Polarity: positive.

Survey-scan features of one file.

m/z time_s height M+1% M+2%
143.962 209 8.2e0 - -
149.956 209 5.1e0 - -
112.013 209 1.0e1 - -
100.512 209 7.1e0 - -
116.067 209 3.0e0 - -
137.959 209 3.0e0 - -
156.969 210 1.1e1 - -
581.124 210 3.0e0 - -
130.010 210 8.1e0 - -
544.101 210 2.0e0 - -
186.956 211 3.3e1 - -
158.005 211 2.1e1 - -
171.149 211 3.0e0 - -
304.144 212 7.2e0 - -
130.002 212 7.1e0 - -
163.095 213 1.9e1 - -
155.000 213 7.9e0 - -
110.020 213 7.2e0 - -
176.972 213 4.1e0 - -
347.124 213 3.2e1 - -
112.014 213 1.3e1 - -
471.006 214 2.0e0 - -
149.945 215 5.7e0 - -
171.998 215 9.1e0 - -
681.076 216 1.9e1 - -
437.184 216 2.6e1 - -
597.145 217 2.0e1 - -
115.966 218 1.6e1 - -
501.120 218 9.0e0 - -
116.076 218 5.1e0 - -
126.952 218 3.0e0 - -
117.931 219 1.1e1 - -
143.960 219 9.1e0 - -
727.182 220 1.5e1 - -
145.930 220 1.3e1 - -
100.511 220 7.1e0 - -
102.012 221 8.7e0 - -
443.126 221 8.1e0 - -
143.040 221 5.1e0 - -
195.919 221 4.7e0 - -
565.168 222 9.1e0 - -
102.128 222 2.0e0 - -
130.014 222 7.1e0 - -
741.175 222 4.3e0 - -
115.972 223 1.3e1 - -
112.016 224 1.0e1 - -
117.936 225 7.1e0 - -
186.962 226 3.9e1 - -
141.963 226 3.6e1 - -
130.004 226 8.1e0 - -
111.519 226 5.1e0 - -
689.080 227 6.1e0 - -
601.621 227 3.0e0 - -
580.343 227 1.1e1 - -
693.114 227 6.5e0 - -
338.548 228 3.4e1 - -
675.083 228 2.9e1 - -
924.640 228 2.5e1 - -
924.125 228 2.3e1 - -
634.555 228 1.8e1 - -
1184.288 228 1.7e1 - -
1164.297 228 1.7e1 - -
339.547 228 1.5e1 - -
111.985 230 1.4e1 - -
564.135 231 2.4e1 - -
629.137 231 1.0e1 - -
130.012 231 8.4e0 - -
597.129 232 3.2e1 - -
582.896 232 2.5e1 - -
422.140 232 1.9e1 - -
587.132 232 3.0e1 - -
600.112 232 2.4e1 - -
100.510 232 9.1e0 - -
619.077 233 3.1e1 - -
1201.205 233 1.1e1 - -
114.972 234 1.2e1 - -
169.977 234 9.1e0 - -
442.133 234 2.5e1 - -
633.136 235 2.8e1 33 -
545.040 235 2.6e1 - -
227.157 235 1.2e1 - -
754.079 235 9.1e0 - -
137.061 235 3.0e0 - -
609.137 235 3.7e1 - -
627.165 236 1.5e1 - -
787.215 236 1.7e1 - -
111.980 236 1.5e1 - -
137.984 236 3.0e0 - -
159.964 237 9.1e0 - -
436.180 237 9.1e0 - -
215.123 237 1.2e1 - -
145.927 237 1.2e1 - -
179.068 238 1.1e1 - -
227.162 238 4.1e0 - -
141.961 238 3.8e1 - -
112.017 239 1.4e1 - -
175.148 239 3.2e1 - -
580.166 239 7.1e0 - -
111.517 239 4.1e0 - -
114.074 239 3.0e0 - -
110.015 240 1.3e1 - -
100.510 240 9.1e0 - -
142.974 240 5.1e0 - -
156.972 240 9.1e0 - -
391.281 241 4.1e0 - -
388.049 242 1.5e1 - -
653.806 243 8.1e0 - -
310.042 243 1.6e1 - -
574.271 243 5.1e0 - -
569.151 244 3.4e1 - -
565.703 244 3.1e1 - -
900.638 244 1.9e1 - -
113.015 244 3.0e0 - -
728.214 245 2.5e1 - -
294.076 246 5.1e0 - -
612.168 246 3.1e1 - -
115.971 247 7.1e0 - -
102.013 248 1.1e1 - -
330.551 249 2.9e1 - -
619.076 249 3.8e1 - -
613.169 249 1.2e1 - -
156.961 249 8.1e0 - -
110.018 250 1.5e1 - -
659.111 250 1.2e1 - -
111.019 252 3.3e1 - -
130.005 252 9.1e0 - -
337.070 252 6.1e0 - -
156.972 253 1.0e1 - -
177.053 253 2.2e1 - -
598.181 253 1.9e1 - -
159.973 253 8.1e0 - -
102.011 253 5.1e0 - -
115.971 254 1.0e1 - -
667.093 254 5.1e0 - -
186.958 254 3.6e1 - -
115.962 254 9.1e0 - -
143.037 254 4.1e0 - -
611.167 255 3.1e1 - -
389.170 255 5.1e0 - -
156.968 256 9.1e0 - -
141.962 257 3.6e1 - -
617.150 257 3.4e1 - -
536.230 258 1.4e1 - -
111.986 259 2.0e1 - -
158.005 259 1.9e1 - -
169.979 259 1.2e1 - -
145.932 259 1.1e1 - -
111.525 260 8.1e0 - -
110.017 261 1.5e1 - -
112.017 261 2.1e1 - -
355.102 262 1.9e1 - -
810.146 263 1.7e1 - -
100.507 263 9.7e0 - -
611.174 264 1.8e1 - -
169.979 264 1.1e1 - -
340.050 265 2.6e1 - -
839.168 265 9.1e0 - -
593.166 266 1.2e1 - -
302.212 266 5.1e0 - -
804.421 267 1.6e1 - -
112.021 267 1.2e1 - -
577.163 268 1.2e1 - -
117.934 268 1.0e1 - -
209.090 268 9.1e0 - -
126.950 268 4.5e0 - -
580.178 269 3.5e1 - -
581.165 269 1.6e1 - -
154.995 269 1.0e1 - -
165.985 269 5.1e0 - -
626.175 269 4.1e1 - -
483.249 269 3.2e1 - -
112.016 270 2.2e1 - -
496.220 270 2.0e1 - -
142.970 270 6.1e0 - -
171.995 270 1.0e1 - -
715.138 271 3.7e1 - -
653.133 271 3.5e1 - -
112.958 272 1.1e1 - -
585.173 273 5.1e0 - -
565.149 274 1.5e1 - -
158.010 274 1.4e1 - -
114.968 275 1.1e1 - -
612.160 275 7.1e0 - -
159.965 275 1.6e1 - -
594.167 275 6.1e0 - -
182.983 276 9.0e0 - -
112.018 277 1.8e1 - -
111.982 277 1.4e1 - -
102.088 277 3.0e0 - -
141.960 277 3.4e1 - -
285.170 277 2.1e1 - -
154.996 277 1.2e1 - -
111.985 278 2.0e1 - -
143.968 278 8.7e0 - -
482.242 278 6.1e0 - -
169.979 278 1.3e1 - -
100.510 279 1.1e1 - -
139.989 281 1.4e1 - -
171.989 281 1.2e1 - -
141.959 283 3.4e1 - -
